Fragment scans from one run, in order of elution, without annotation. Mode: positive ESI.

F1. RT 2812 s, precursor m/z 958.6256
m/z 287.084  12%, 308.207  5%, 323.242  4%, 482.408  3%, 494.505  4%, 565.446  3%, 584.716  4%, 608.266  4%, 651.857  7%, 652.676  9%, 653.668  100%, 656.464  5%, 666.589  4%, 701.869  6%, 703.524  4%, 711.782  4%, 716.752  5%, 742.707  3%, 743.646  4%, 749.388  3%, 756.998  4%, 776.833  3%, 825.008  5%, 834.601  7%, 873.594  8%, 874.281  5%, 876.664  9%, 891.831  4%, 894.765  9%, 898.734  6%, 899.850  4%, 913.737  7%, 914.821  3%, 922.724  7%, 930.034  6%, 940.760  15%.

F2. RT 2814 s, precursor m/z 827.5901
m/z 95.086  4%, 102.055  100%, 121.101  4%, 135.117  3%, 146.982  3%, 184.073  7%, 243.996  5%, 279.269  11%, 644.473  5%.

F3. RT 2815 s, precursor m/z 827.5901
m/z 324.255  26%, 361.266  15%, 441.273  3%, 496.333  8%, 542.325  30%, 583.545  100%, 767.525  10%, 768.535  8%, 782.516  31%, 809.655  6%.

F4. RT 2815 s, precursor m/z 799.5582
m/z 116.900  5%, 121.029  5%, 128.841  5%, 184.073  100%, 185.077  8%, 189.127  14%, 193.037  53%, 204.015  5%, 219.174  83%, 234.161  19%, 282.769  5%, 307.117  16%, 351.836  6%, 358.120  5%, 363.179  55%, 461.235  5%, 462.263  6%, 463.275  7%, 525.282  8%, 552.511  14%, 560.390  5%, 612.115  7%, 752.025  5%.

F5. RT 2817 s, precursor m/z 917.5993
m/z 195.005  56%, 219.253  44%, 346.169  11%, 362.292  14%, 469.423  22%, 470.429  48%, 471.466  10%, 483.392  9%, 524.448  15%, 551.686  12%, 552.555  8%, 563.351  13%, 564.477  55%, 574.304  17%, 580.379  10%, 592.501  10%, 611.617  9%, 612.778  9%, 613.607  10%, 629.647  34%, 632.537  12%, 648.389  11%, 661.462  7%, 686.482  10%, 703.579  8%, 742.593  20%, 743.639  11%, 745.684  8%, 780.848  8%, 799.490  100%, 819.671  8%, 857.588  16%, 858.742  9%, 861.767  13%, 869.698  8%, 899.722  45%.

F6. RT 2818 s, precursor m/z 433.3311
m/z 85.111  32%, 99.096  18%, 127.066  60%, 141.079  77%, 149.007  18%, 167.099  3%, 209.032  5%, 210.989  6%, 275.140  100%, 289.141  93%, 293.177  29%, 307.230  31%, 318.992  6%, 320.941  47%, 321.898  5%, 322.966  36%, 345.095  5%, 388.253  5%, 415.397  16%, 416.306  4%.

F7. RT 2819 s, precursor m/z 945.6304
m/z 219.125  28%, 261.147  9%, 279.135  28%, 344.083  4%, 362.189  27%, 468.317  4%, 470.230  3%, 526.410  4%, 564.495  11%, 574.369  3%, 580.339  9%, 624.499  100%, 632.492  4%, 725.573  6%, 767.748  4%, 769.620  5%, 783.574  6%, 787.558  5%, 799.592  10%, 826.757  7%, 845.644  3%, 927.707  6%.

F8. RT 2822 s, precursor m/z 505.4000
m/z 154.923  13%, 200.076  5%, 223.054  8%, 235.090  5%, 267.194  10%, 277.251  6%, 281.038  10%, 282.075  12%, 283.109  30%, 311.196  5%, 321.132  5%, 341.223  5%, 347.190  12%, 349.291  5%, 375.246  6%, 388.909  6%, 403.102  10%, 407.301  6%, 415.120  11%, 417.165  19%, 418.278  5%, 425.261  5%, 429.155  5%, 431.312  6%, 442.248  16%, 445.182  21%, 447.466  17%, 459.315  8%, 460.260  68%, 469.510  22%, 473.987  6%, 478.903  7%, 487.398  100%, 488.297  41%, 489.168  22%, 496.927  17%.

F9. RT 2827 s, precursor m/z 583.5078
m/z 173.041  3%, 187.198  5%, 199.069  4%, 203.150  8%, 227.215  4%, 239.190  4%, 267.232  9%, 269.182  14%, 277.191  7%, 279.200  100%, 281.196  4%, 285.168  20%, 287.306  8%, 301.192  8%, 313.292  7%, 371.247  6%, 372.133  4%, 381.331  4%, 383.398  5%, 393.287  5%, 411.393  5%, 425.476  10%, 441.481  4%, 491.470  30%, 493.479  5%, 502.545  7%, 509.613  18%, 520.539  14%, 525.420  8%, 527.380  8%, 529.556  4%, 537.730  8%, 538.521  10%, 547.644  13%, 565.513  60%, 566.545  14%.

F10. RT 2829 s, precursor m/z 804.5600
m/z 184.020  100%, 221.988  17%, 503.203  4%, 564.328  4%, 583.640  3%, 703.566  20%, 786.703  4%.

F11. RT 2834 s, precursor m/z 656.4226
m/z 443.177  5%, 499.240  100%, 555.302  65%, 611.365  15%.

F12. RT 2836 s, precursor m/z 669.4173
m/z 283.293  9%, 311.290  7%, 313.146  7%, 358.190  11%, 416.043  9%, 431.020  32%, 432.055  50%, 437.298  9%, 473.168  20%, 474.111  20%, 483.573  8%, 484.335  9%, 490.064  7%, 504.103  33%, 506.505  9%, 522.070  11%, 531.383  7%, 533.423  10%, 544.623  7%, 545.593  6%, 563.220  15%, 564.082  47%, 564.684  7%, 571.521  24%, 588.629  13%, 595.535  12%, 605.645  24%, 606.586  29%, 609.505  6%, 611.449  100%, 613.319  34%, 623.548  21%, 624.478  35%, 650.629  16%, 651.625  35%, 652.589  9%.

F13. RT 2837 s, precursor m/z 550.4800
m/z 123.073  10%, 125.076  4%, 137.073  7%, 151.088  5%, 165.116  4%, 221.206  10%, 239.194  100%, 270.252  15%, 350.350  36%, 532.511  7%.

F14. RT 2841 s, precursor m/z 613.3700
m/z 444.181  8%, 445.184  10%, 499.241  5%, 500.244  49%, 501.247  100%, 556.306  5%, 557.310  23%.

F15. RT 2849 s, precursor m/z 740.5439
m/z 364.320  4%, 377.274  5%, 568.685  4%, 599.563  15%, 639.440  11%, 642.579  5%, 647.514  12%, 649.470  5%, 677.622  6%, 682.552  12%, 695.463  100%, 722.538  19%, 723.479  4%.

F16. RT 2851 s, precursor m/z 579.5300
m/z 121.103  3%, 123.118  6%, 125.101  5%, 135.047  8%, 136.165  3%, 137.129  6%, 138.069  5%, 149.120  6%, 150.100  7%, 151.077  6%, 163.163  4%, 165.165  6%, 166.174  4%, 221.043  4%, 222.265  4%, 239.224  38%, 240.207  45%, 241.188  15%, 247.251  13%, 248.265  21%, 249.296  6%, 265.246  60%, 266.254  100%, 267.262  35%, 321.371  11%, 322.275  22%, 323.335  12%, 504.555  12%, 505.575  21%, 523.509  4%, 561.579  5%.

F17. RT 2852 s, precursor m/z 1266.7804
m/z 479.273  19%, 547.910  11%, 635.456  29%, 669.861  34%, 770.656  11%, 782.411  14%, 789.641  21%, 802.878  14%, 1047.822  10%, 1082.822  21%, 1094.999  19%, 1113.099  14%, 1206.573  52%, 1223.332  24%, 1233.473  100%, 1238.796  15%, 1249.084  96%.

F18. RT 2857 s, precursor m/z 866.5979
m/z 257.981  100%, 324.304  11%, 341.199  5%, 361.357  5%, 475.148  5%, 490.297  5%, 499.745  4%, 565.173  5%, 568.398  9%, 570.928  5%, 577.620  13%, 579.783  7%, 603.137  7%, 606.609  5%, 609.561  78%, 622.569  6%, 623.565  4%, 626.478  7%, 627.613  9%, 628.689  5%, 651.806  5%, 681.626  22%, 694.874  4%, 712.728  6%, 736.510  7%, 749.707  6%, 765.650  31%, 803.297  65%, 807.465  5%, 808.630  24%, 810.541  5%, 821.639  9%, 830.565  12%, 831.404  10%, 834.569  9%, 848.688  35%.

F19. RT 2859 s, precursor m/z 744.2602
m/z 184.080  4%, 280.992  7%, 297.016  6%, 341.083  5%, 355.012  28%, 371.175  23%, 429.057  100%, 445.086  46%, 519.175  4%, 651.103  5%, 667.087  38%, 681.255  33%, 684.580  12%, 726.529  5%.

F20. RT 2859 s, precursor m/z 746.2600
m/z 183.042  4%, 184.073  100%, 195.003  21%, 575.504  58%.

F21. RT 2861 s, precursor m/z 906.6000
m/z 262.039  6%, 267.051  7%, 281.042  10%, 287.126  8%, 341.085  29%, 355.039  48%, 429.081  100%, 430.160  11%, 431.121  9%, 503.295  10%, 533.628  8%, 586.372  8%, 601.618  46%, 639.131  7%, 641.267  5%, 646.477  7%, 651.357  9%, 665.448  7%, 717.622  10%, 720.925  6%, 725.961  5%, 734.893  5%, 758.171  5%, 765.869  6%, 785.952  6%, 812.768  5%, 825.880  9%, 843.965  7%, 847.408  8%, 848.755  52%, 861.721  15%, 871.771  7%, 874.789  13%, 888.589  55%, 889.707  47%, 890.337  8%.

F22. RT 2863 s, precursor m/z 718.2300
m/z 184.063  7%, 223.119  9%, 267.057  3%, 281.096  8%, 283.024  5%, 297.156  4%, 298.128  4%, 299.140  5%, 341.193  3%, 355.084  15%, 356.128  6%, 357.121  16%, 371.208  17%, 372.132  7%, 373.206  11%, 429.118  29%, 430.114  30%, 431.082  72%, 445.142  19%, 446.136  16%, 447.216  47%, 521.160  4%, 620.746  3%, 653.239  15%, 667.308  3%, 668.709  23%, 669.316  100%, 683.236  85%, 700.689  4%.

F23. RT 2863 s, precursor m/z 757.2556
m/z 94.118  5%, 108.956  5%, 184.073  100%, 185.077  22%, 186.078  12%, 189.189  4%, 199.167  4%, 245.271  5%, 350.927  4%, 387.310  4%, 458.922  4%, 567.407  4%, 662.232  5%, 686.438  4%.

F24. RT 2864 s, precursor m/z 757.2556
m/z 183.985  100%, 185.093  35%, 186.063  15%, 294.174  4%, 337.358  4%, 341.359  4%, 367.048  8%, 431.519  6%, 469.554  5%, 490.458  7%, 499.278  5%, 523.390  4%, 540.480  4%, 557.475  5%, 576.487  6%, 585.401  6%, 597.335  4%, 614.953  5%, 615.698  9%, 616.483  7%, 625.616  5%, 645.443  5%, 657.941  4%, 676.536  6%, 678.708  5%, 683.804  7%, 694.615  8%, 697.528  15%, 698.472  44%, 703.199  5%, 705.690  4%, 712.458  8%, 720.702  4%, 738.394  19%, 739.339  20%, 748.038  5%.

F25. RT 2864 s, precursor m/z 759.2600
m/z 184.076  46%, 221.102  8%, 281.059  100%, 282.083  42%, 341.241  16%, 342.012  7%, 356.103  16%, 429.194  15%, 430.219  36%, 446.201  7%, 475.492  6%, 490.282  18%, 503.307  20%, 504.225  74%, 564.177  9%, 575.609  21%, 586.621  5%, 594.196  16%, 618.695  5%, 628.681  11%, 654.293  10%, 660.587  7%, 661.503  10%, 672.788  6%, 681.363  7%, 686.784  6%, 696.736  13%, 697.552  6%, 699.625  25%, 700.570  14%, 713.553  7%, 724.831  6%, 726.063  7%, 740.655  8%, 741.629  53%, 742.648  16%.

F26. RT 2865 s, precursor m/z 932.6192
m/z 184.073  12%, 286.990  100%, 287.994  19%, 305.000  5%.

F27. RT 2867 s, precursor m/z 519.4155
m/z 195.127  7%, 198.203  4%, 235.288  7%, 267.197  6%, 281.139  35%, 283.166  5%, 295.137  4%, 298.202  5%, 305.686  5%, 311.378  4%, 341.347  7%, 388.364  4%, 389.257  8%, 403.465  4%, 414.863  11%, 429.037  4%, 443.396  5%, 445.390  7%, 446.356  4%, 455.832  4%, 456.480  7%, 458.878  6%, 459.487  13%, 461.377  12%, 473.484  11%, 474.428  62%, 477.407  5%, 483.439  9%, 485.067  4%, 490.525  4%, 491.666  4%, 500.596  31%, 501.501  100%, 502.480  38%, 503.169  36%, 504.072  6%.

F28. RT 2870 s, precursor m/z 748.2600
m/z 184.003  49%, 283.123  7%, 342.978  7%, 355.148  7%, 356.143  12%, 357.074  27%, 358.229  13%, 359.068  12%, 371.163  6%, 372.198  15%, 373.141  18%, 374.175  12%, 375.120  7%, 429.196  18%, 430.191  24%, 431.191  82%, 432.070  45%, 433.115  62%, 446.103  8%, 447.194  38%, 448.185  27%, 449.132  35%, 496.345  17%, 575.674  18%, 576.577  100%, 577.630  80%, 607.676  13%, 631.498  7%, 649.410  28%, 655.114  10%, 670.105  14%, 671.149  71%, 685.208  67%, 703.578  6%, 729.629  8%, 730.612  15%.

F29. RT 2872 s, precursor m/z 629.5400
m/z 269.199  5%, 270.220  6%, 341.333  55%, 342.311  100%, 343.305  57%.

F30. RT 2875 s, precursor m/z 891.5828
m/z 219.147  98%, 263.115  16%, 265.031  17%, 564.398  36%, 573.381  14%, 577.788  21%, 578.560  35%, 584.681  16%, 603.641  18%, 626.604  14%, 627.756  22%, 628.651  42%, 629.638  28%, 630.571  15%, 631.425  67%, 632.111  14%, 675.810  27%, 686.535  15%, 743.654  19%, 768.406  14%, 779.830  16%, 782.417  22%, 785.791  21%, 793.622  17%, 794.483  16%, 799.693  49%, 806.707  14%, 809.609  26%, 828.661  32%, 831.609  45%, 833.763  20%, 835.373  21%, 846.192  20%, 855.373  22%, 859.730  35%, 873.600  100%.

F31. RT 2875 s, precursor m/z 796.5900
m/z 184.073  10%, 339.290  7%, 340.293  4%, 552.506  3%, 577.519  16%, 578.522  29%, 579.526  100%, 625.519  9%.

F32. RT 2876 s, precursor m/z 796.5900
m/z 552.581  3%, 577.608  17%, 578.624  31%, 579.582  100%, 580.372  5%, 625.608  14%.

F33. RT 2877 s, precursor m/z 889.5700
m/z 342.407  5%, 343.372  3%, 344.262  3%, 627.597  18%, 628.603  28%, 629.575  100%, 704.700  4%, 813.618  4%, 829.519  5%, 831.589  6%, 871.633  13%.

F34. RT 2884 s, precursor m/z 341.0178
m/z 83.089  8%, 95.099  28%, 97.090  25%, 109.127  25%, 123.102  17%, 135.140  4%, 137.168  13%, 151.139  4%, 165.199  4%, 193.226  4%, 243.221  3%, 247.247  5%, 248.310  4%, 249.275  9%, 265.234  10%, 267.309  37%, 280.335  4%, 281.238  15%, 285.275  71%, 295.247  16%, 296.267  6%, 299.253  5%, 304.295  3%, 305.340  7%, 322.282  16%, 323.290  32%, 325.000  100%, 325.821  9%.

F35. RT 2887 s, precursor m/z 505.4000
m/z 123.100  7%, 221.155  4%, 226.254  5%, 277.258  4%, 281.150  6%, 283.083  29%, 291.134  4%, 336.212  8%, 352.012  5%, 366.126  6%, 370.395  7%, 371.350  5%, 375.329  14%, 403.099  8%, 407.376  7%, 415.134  7%, 416.170  7%, 417.154  6%, 419.311  4%, 424.237  9%, 426.469  7%, 429.400  7%, 430.713  4%, 431.440  10%, 442.210  20%, 445.395  12%, 447.359  13%, 458.683  4%, 460.185  100%, 463.435  9%, 469.454  11%, 486.753  19%, 487.438  92%, 488.394  43%, 489.098  42%, 489.854  5%.

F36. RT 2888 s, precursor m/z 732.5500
m/z 183.983  100%, 184.989  28%, 186.007  12%.

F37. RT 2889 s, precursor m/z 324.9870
m/z 123.142  3%, 138.173  4%, 169.148  4%, 184.084  3%, 185.226  3%, 225.141  7%, 237.155  6%, 251.202  5%, 265.240  10%, 266.311  7%, 267.071  6%, 278.197  4%, 279.288  23%, 280.092  6%, 289.322  12%, 306.327  16%, 307.246  100%, 308.280  7%.

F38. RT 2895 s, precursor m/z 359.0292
m/z 98.117  4%, 109.050  11%, 113.067  5%, 125.147  6%, 135.127  7%, 155.153  4%, 166.166  4%, 180.112  6%, 213.116  4%, 235.232  10%, 247.181  6%, 257.106  5%, 261.231  4%, 267.270  8%, 269.128  10%, 270.290  9%, 275.142  5%, 279.199  8%, 280.914  7%, 282.240  10%, 284.049  5%, 285.239  16%, 296.211  13%, 297.351  11%, 299.058  23%, 300.072  8%, 303.121  13%, 313.234  28%, 314.223  100%, 315.182  6%, 316.171  6%, 317.171  43%, 323.374  7%, 329.360  4%, 341.353  87%, 342.314  32%.

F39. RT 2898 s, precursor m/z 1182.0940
m/z 573.094  23%, 601.113  47%, 673.097  14%, 701.043  78%, 1163.266  6%, 1164.226  15%, 1165.072  100%.

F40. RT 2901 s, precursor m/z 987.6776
m/z 219.061  9%, 346.254  7%, 362.192  10%, 564.378  9%, 574.214  3%, 579.396  12%, 624.427  100%, 627.606  11%, 628.584  32%, 630.422  4%, 686.627  4%, 743.562  16%, 767.595  15%, 783.561  58%, 787.559  6%, 799.498  62%, 828.718  8%, 929.703  5%, 969.631  5%.

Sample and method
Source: Mus musculus
MS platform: LTQ Orbitrap Velos
Material: lung
Method: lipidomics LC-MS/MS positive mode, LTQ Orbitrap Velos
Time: 4 days
Dataset: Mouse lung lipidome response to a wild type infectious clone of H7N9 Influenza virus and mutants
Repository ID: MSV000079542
